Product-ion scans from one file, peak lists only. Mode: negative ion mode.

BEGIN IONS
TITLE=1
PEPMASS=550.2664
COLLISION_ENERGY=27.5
248.4099 100
86.9988 96
70.7483 93
275.7517 93
61.1893 88
59.4687 85
79.8613 81
56.3959 81
58.1409 80
END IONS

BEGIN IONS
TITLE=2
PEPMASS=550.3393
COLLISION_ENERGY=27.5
61.9883 100
71.2479 23
243.6135 21
260.1937 20
75.5841 19
62.6732 18
END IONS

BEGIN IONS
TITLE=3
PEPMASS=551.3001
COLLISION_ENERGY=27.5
469.3322 100
135.0455 19
267.0991 16
165.8199 14
END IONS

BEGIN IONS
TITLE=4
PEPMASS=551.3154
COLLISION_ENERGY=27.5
69.1430 100
61.9888 22
141.2162 21
84.4925 18
88.3635 18
50.8959 18
END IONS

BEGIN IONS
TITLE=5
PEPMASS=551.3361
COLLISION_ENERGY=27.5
469.3326 100
551.3363 60
470.3365 8
END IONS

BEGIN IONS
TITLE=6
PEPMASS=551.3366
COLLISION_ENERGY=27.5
469.3330 100
551.3362 62
470.3365 7
427.6885 1
511.5283 1
END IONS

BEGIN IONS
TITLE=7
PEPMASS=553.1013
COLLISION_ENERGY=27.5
96.9602 100
135.0455 5
285.0407 5
116.9288 4
79.9575 3
161.0246 3
179.0355 2
72.9931 2
391.0602 1
115.9210 1
197.0449 1
END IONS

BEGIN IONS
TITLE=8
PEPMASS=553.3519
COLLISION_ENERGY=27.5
471.3483 100
553.3520 55
472.3524 6
279.2334 2
END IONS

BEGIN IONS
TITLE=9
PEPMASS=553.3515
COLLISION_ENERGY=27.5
471.3482 100
553.3517 65
472.3517 7
423.3278 1
80.9652 1
END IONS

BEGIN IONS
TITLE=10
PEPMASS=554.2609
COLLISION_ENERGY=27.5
399.9626 100
62.0181 97
132.8724 93
400.3926 92
63.9236 90
END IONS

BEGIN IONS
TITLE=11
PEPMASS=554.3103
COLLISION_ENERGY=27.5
61.9884 100
554.3100 56
469.3318 15
69.1007 5
470.3343 3
472.3427 1
73.9830 1
END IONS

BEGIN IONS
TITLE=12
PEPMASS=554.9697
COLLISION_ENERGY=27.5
217.0031 100
59.0138 73
359.0150 60
174.9926 26
201.0257 20
374.9923 5
360.0161 4
135.0459 3
109.0296 2
295.0608 2
157.0356 2
357.0611 2
218.0061 2
72.9932 1
179.0344 1
202.0267 1
185.0244 1
456.9823 1
END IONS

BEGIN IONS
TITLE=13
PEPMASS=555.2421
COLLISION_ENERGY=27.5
115.9209 100
555.2421 90
100.9337 52
99.9260 12
116.9288 8
455.3191 7
61.9884 6
457.3238 4
116.9213 3
101.9340 2
503.2969 2
451.5423 2
422.8813 1
END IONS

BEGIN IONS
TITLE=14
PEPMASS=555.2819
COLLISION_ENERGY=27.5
555.2817 100
80.9652 29
115.9209 17
100.9337 14
99.9260 13
94.9809 7
225.0076 6
164.9862 5
79.9574 5
71.0139 3
152.9865 3
455.3570 3
78.9859 2
148.9912 2
134.9760 2
537.2682 2
61.9882 2
85.0294 1
END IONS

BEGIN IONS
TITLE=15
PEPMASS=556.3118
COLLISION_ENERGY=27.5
277.2177 100
61.9884 96
279.2335 15
253.0939 14
471.3478 12
504.3100 10
278.2210 5
472.3517 5
59.0138 3
78.9592 3
235.0832 3
89.0245 2
101.0247 2
154.0621 2
392.7238 2
END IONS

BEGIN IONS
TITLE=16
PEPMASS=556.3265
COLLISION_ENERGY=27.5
61.9884 100
556.3257 60
471.3482 16
277.2176 9
472.3502 3
279.2330 3
253.0929 2
474.3563 1
END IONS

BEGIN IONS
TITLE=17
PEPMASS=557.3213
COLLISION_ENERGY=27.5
61.9884 100
255.2337 2
480.3116 1
END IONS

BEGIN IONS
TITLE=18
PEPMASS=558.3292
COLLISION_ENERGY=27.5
279.2332 100
281.2491 57
61.9884 21
506.3248 17
253.0928 16
282.2507 7
78.9590 4
283.2560 4
280.2364 4
59.0137 4
508.3331 3
89.0247 3
71.0138 3
167.0105 2
242.0804 2
507.3340 2
85.8634 1
105.9555 1
END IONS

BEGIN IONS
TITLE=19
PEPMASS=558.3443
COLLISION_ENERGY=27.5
61.9882 100
408.2588 84
121.9928 74
72.9003 64
END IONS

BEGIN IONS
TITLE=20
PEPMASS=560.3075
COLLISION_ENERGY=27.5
277.2175 100
278.2215 44
253.0925 18
279.2334 17
135.0454 15
161.0245 14
504.3105 8
399.2176 7
152.9953 5
254.0967 5
101.0243 5
330.9731 4
540.0758 4
136.0673 4
71.0140 4
90.1181 4
133.0292 4
352.9017 4
END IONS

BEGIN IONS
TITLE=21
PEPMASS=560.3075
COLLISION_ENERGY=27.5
277.2180 100
278.2214 58
135.0455 22
253.0929 21
279.2320 12
495.8723 10
179.0350 9
365.3732 9
430.0913 8
525.3631 8
END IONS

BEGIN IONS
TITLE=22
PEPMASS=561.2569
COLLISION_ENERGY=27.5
279.2333 100
61.9884 59
476.2785 26
561.2562 17
78.9591 8
280.2379 5
364.2098 4
214.0485 3
140.0117 2
196.0388 1
477.2799 1
479.2826 1
151.8627 1
504.2982 1
END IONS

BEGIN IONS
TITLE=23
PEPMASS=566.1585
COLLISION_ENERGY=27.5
61.9884 100
END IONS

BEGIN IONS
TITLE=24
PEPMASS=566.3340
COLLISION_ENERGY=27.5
61.9884 100
116.9287 6
115.9210 1
END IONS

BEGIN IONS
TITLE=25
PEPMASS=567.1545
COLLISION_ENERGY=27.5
116.9288 100
115.9209 17
567.1553 14
99.9260 13
100.9337 8
523.1647 5
481.1536 4
463.1441 4
117.9288 2
84.9390 1
184.9187 1
505.1532 1
59.0139 1
531.1360 1
135.0458 1
142.9447 1
493.1554 1
END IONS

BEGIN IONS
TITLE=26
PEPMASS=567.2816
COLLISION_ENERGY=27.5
59.0139 100
69.8862 4
69.8895 4
447.1393 3
78.9591 2
60.0169 2
307.0141 2
56.9080 2
244.2823 2
190.9917 2
147.1310 1
END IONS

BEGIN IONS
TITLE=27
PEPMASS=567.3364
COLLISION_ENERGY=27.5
471.3483 100
472.3511 8
473.3538 5
145.0300 4
252.1974 3
389.4561 3
525.9443 3
393.2119 3
540.2214 3
56.9753 2
END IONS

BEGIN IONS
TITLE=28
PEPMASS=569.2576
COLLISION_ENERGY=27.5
569.2579 100
115.9209 65
100.9337 47
99.9260 34
469.3298 6
61.9882 6
116.9290 4
551.2498 4
471.3373 4
78.9592 2
470.3353 2
365.0375 2
305.8307 2
384.1236 2
END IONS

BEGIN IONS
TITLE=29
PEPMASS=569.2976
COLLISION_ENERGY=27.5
59.0139 100
487.3445 2
61.9884 1
END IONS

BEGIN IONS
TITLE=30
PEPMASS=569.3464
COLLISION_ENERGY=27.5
487.3433 100
569.3469 54
488.3462 8
59.0134 1
80.9163 1
END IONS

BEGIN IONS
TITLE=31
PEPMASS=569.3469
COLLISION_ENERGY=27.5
487.3436 100
569.3470 50
488.3484 6
61.9883 6
80.9169 2
485.3274 2
71.0367 1
197.9520 1
END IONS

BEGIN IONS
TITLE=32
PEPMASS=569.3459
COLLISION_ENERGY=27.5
487.3432 100
569.3464 57
488.3459 7
END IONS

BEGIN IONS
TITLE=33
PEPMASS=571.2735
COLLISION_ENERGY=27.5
571.2733 100
115.9209 70
100.9337 48
99.9259 19
473.3554 8
471.3473 8
61.9883 6
116.9284 4
553.2598 4
166.1769 2
472.3506 2
365.9331 2
258.8825 2
277.2701 2
139.9608 2
248.7861 2
END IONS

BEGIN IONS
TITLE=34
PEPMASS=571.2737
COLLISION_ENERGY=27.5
571.2736 100
115.9209 78
100.9337 47
99.9260 21
471.3500 9
473.3551 7
61.9885 7
116.9286 3
472.3500 2
553.2625 2
88.9153 1
116.9212 1
321.1198 1
78.9473 1
129.9411 1
52.9628 1
END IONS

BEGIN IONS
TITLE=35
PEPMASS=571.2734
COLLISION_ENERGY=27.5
571.2737 100
115.9209 71
100.9338 37
99.9260 13
471.3469 5
116.9284 4
61.9883 3
473.3550 3
472.3522 2
116.9212 1
553.2609 1
101.9341 1
132.9237 1
END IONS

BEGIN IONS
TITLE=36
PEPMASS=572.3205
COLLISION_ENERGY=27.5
61.9883 100
572.3200 65
487.3432 14
488.3443 3
96.9601 3
78.9593 2
END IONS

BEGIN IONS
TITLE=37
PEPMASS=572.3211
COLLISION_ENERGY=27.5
61.9884 100
572.3203 69
487.3426 7
469.3318 3
488.3446 2
END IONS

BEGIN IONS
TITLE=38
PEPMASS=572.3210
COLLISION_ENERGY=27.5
61.9884 100
572.3205 69
487.3443 15
488.3459 3
135.0456 1
END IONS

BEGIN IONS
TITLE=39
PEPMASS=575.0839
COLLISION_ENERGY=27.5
135.0454 100
179.0352 65
575.0834 52
395.0412 33
161.0246 16
133.0297 15
337.0358 8
134.0377 7
265.0142 7
367.0453 4
297.0419 4
396.0469 4
277.0145 3
531.0961 3
309.0399 2
293.0464 2
293.0092 2
325.0358 2
END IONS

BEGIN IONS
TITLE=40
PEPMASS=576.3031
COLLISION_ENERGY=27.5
61.9884 100
69.7254 1
END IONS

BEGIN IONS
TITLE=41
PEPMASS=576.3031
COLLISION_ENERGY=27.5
61.9884 100
END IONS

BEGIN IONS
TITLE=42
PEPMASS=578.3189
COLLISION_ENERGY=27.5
61.9884 100
279.2355 1
END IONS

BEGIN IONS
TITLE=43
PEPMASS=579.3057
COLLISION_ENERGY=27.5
61.9884 100
277.2188 1
78.9592 1
502.2961 1
END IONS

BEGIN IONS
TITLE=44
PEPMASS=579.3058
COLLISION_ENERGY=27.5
61.9884 100
277.2180 2
278.2201 2
279.2242 1
END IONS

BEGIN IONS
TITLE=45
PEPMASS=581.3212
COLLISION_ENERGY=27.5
61.9884 100
279.2324 3
END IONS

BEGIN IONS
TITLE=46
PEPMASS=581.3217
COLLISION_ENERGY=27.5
61.9884 100
279.2324 1
END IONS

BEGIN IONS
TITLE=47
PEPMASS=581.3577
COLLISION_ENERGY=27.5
59.0138 100
103.0151 81
581.3585 57
455.3536 39
537.3598 7
146.8635 2
310.8030 2
544.2514 2
570.4247 2
245.0294 1
382.7195 1
END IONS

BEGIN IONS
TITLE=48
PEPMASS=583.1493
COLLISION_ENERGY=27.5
116.9287 100
115.9209 17
100.9338 14
99.9260 13
583.1491 13
539.1593 6
479.1382 5
497.1484 4
96.9603 3
521.1481 3
161.0248 3
150.0325 2
184.9182 2
165.0558 2
59.0139 2
461.1288 2
547.1292 2
84.9388 2
END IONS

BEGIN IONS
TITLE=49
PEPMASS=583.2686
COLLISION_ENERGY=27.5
88.9881 100
455.3181 96
105.0195 87
59.0138 48
99.0455 37
526.3022 34
229.1617 32
60.9933 31
513.7211 30
54.0409 27
132.8716 26
53.9010 25
END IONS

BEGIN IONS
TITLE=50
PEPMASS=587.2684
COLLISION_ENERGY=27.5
115.9210 100
587.2683 97
100.9338 58
99.9260 20
116.9288 8
487.3412 6
61.9883 5
489.3512 4
116.9213 2
277.2505 2
101.9341 2
260.9445 2
488.3521 2
54.9927 1
END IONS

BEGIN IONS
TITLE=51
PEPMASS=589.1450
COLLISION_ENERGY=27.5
96.9602 100
79.9574 3
161.0250 1
135.0453 1
END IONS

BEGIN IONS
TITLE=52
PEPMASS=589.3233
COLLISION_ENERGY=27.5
75.0088 100
72.9931 2
END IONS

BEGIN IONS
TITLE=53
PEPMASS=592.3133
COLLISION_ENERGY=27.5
78.9592 100
161.0245 71
219.0404 58
580.8209 58
61.9888 55
268.1151 54
152.9969 53
188.8126 45
END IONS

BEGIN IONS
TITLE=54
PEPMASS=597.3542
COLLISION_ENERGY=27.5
59.0139 100
597.3545 75
103.0151 72
471.3479 21
152.9965 7
553.3541 6
78.9592 4
472.3534 2
60.9647 2
135.0458 2
281.2423 2
185.7840 2
280.2382 2
508.8644 2
228.8519 2
76.9905 1
85.0045 1
END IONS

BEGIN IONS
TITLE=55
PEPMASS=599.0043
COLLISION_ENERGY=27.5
217.0031 100
59.0139 68
359.0150 45
174.9926 24
201.0255 20
374.9925 15
157.0353 2
159.0154 1
360.0169 1
69.9937 1
222.9950 1
134.0476 1
218.0059 1
END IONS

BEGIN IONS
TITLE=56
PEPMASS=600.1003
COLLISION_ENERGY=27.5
339.0508 100
295.0611 69
109.0296 56
185.0242 30
277.0498 12
279.0297 11
135.0455 9
197.0462 8
267.0668 8
186.0319 7
280.0388 7
293.0455 7
179.0351 7
340.0511 7
269.0834 5
549.1893 5
246.3003 5
56.8913 5
END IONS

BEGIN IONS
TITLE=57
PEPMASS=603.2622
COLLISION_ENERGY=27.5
115.9209 100
603.2631 78
100.9338 63
99.9259 14
135.0453 8
61.9883 7
503.3368 6
523.2512 6
161.0246 6
585.2528 6
116.9286 5
505.3442 5
569.2171 3
441.1539 3
567.2279 3
441.2553 2
132.0128 2
59.0136 2
END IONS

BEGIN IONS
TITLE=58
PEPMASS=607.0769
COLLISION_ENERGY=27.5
96.9602 100
79.9575 3
END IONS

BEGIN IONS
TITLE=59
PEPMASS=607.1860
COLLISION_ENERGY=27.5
233.0853 100
96.9602 32
321.0411 2
135.0453 2
109.0296 2
234.0889 2
339.0500 2
197.0457 1
185.0246 1
279.0310 1
123.0453 1
179.0348 1
79.9578 1
END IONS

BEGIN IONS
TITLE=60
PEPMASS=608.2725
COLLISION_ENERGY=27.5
69.0925 100
115.9209 58
100.9338 32
300.0283 18
99.9260 15
END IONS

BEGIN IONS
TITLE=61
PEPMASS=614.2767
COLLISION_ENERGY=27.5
96.9602 100
78.9591 4
79.9576 3
END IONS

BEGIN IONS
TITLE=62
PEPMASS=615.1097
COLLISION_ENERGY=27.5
537.0787 100
217.0031 81
238.9728 71
374.9915 46
59.0139 45
196.9620 26
174.9926 25
555.0879 17
477.0562 14
447.0457 13
495.0652 12
417.0365 12
141.0045 11
256.9826 11
280.9835 10
244.0230 9
214.9722 9
310.9919 8
END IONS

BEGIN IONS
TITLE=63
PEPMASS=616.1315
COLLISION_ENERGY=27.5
135.0455 100
161.0249 28
61.9883 20
69.0734 14
133.0296 12
553.1351 12
179.0348 12
134.0374 11
160.0169 10
439.0134 9
69.0694 8
72.9933 7
411.0180 7
175.0401 6
429.0280 5
177.0193 5
295.0612 5
197.0450 5
END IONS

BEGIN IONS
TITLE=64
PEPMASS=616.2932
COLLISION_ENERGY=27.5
96.9602 100
79.9576 3
78.9592 2
END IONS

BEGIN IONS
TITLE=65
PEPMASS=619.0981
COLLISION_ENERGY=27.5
96.9602 100
79.9574 3
135.0455 2
229.0178 2
161.0247 1
559.0759 1
179.0351 1
END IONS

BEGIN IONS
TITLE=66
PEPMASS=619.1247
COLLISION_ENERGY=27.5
96.9603 100
229.0178 94
179.0353 42
135.0455 37
167.0176 28
391.0497 17
211.0074 17
155.0176 13
161.0249 10
457.0923 10
72.9932 8
151.0402 4
133.0297 4
192.9967 3
121.0297 3
79.9574 3
139.0229 3
227.0674 2
END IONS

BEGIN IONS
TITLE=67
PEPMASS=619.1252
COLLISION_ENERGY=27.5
229.0177 100
391.0497 49
155.0175 31
161.0246 23
457.0929 21
72.9931 18
167.0174 16
211.0072 15
133.0297 9
121.0297 8
135.0454 5
227.0676 5
139.0225 5
179.0351 4
151.0403 3
59.0139 2
107.0506 2
192.9968 2
END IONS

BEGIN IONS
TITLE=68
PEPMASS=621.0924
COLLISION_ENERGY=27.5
96.9602 100
79.9575 3
END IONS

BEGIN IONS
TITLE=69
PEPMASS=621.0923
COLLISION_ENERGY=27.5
96.9602 100
79.9574 3
321.0402 1
197.0454 1
161.0246 1
END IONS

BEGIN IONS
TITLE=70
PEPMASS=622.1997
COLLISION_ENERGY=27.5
61.9884 100
161.0238 2
135.0456 2
59.0138 2
133.0298 1
96.9603 1
72.9933 1
END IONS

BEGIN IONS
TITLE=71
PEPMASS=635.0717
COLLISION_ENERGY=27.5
96.9602 100
79.9575 3
339.0512 1
END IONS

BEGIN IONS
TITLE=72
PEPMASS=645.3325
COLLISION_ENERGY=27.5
645.3334 100
585.3135 10
487.3447 4
547.3033 3
469.3305 3
61.9884 2
115.9202 2
161.0230 2
569.2751 2
343.7504 2
245.9077 2
END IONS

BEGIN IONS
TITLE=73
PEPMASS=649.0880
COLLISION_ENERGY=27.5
96.9602 100
79.9575 3
END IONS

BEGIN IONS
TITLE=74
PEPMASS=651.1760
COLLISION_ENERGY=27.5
116.9288 100
451.0708 32
115.9209 23
100.9338 15
99.9260 13
407.0813 5
184.9185 3
142.9444 3
651.1768 3
117.9290 3
452.0731 3
103.0038 2
365.0706 2
84.9388 1
186.9347 1
59.0138 1
347.0608 1
END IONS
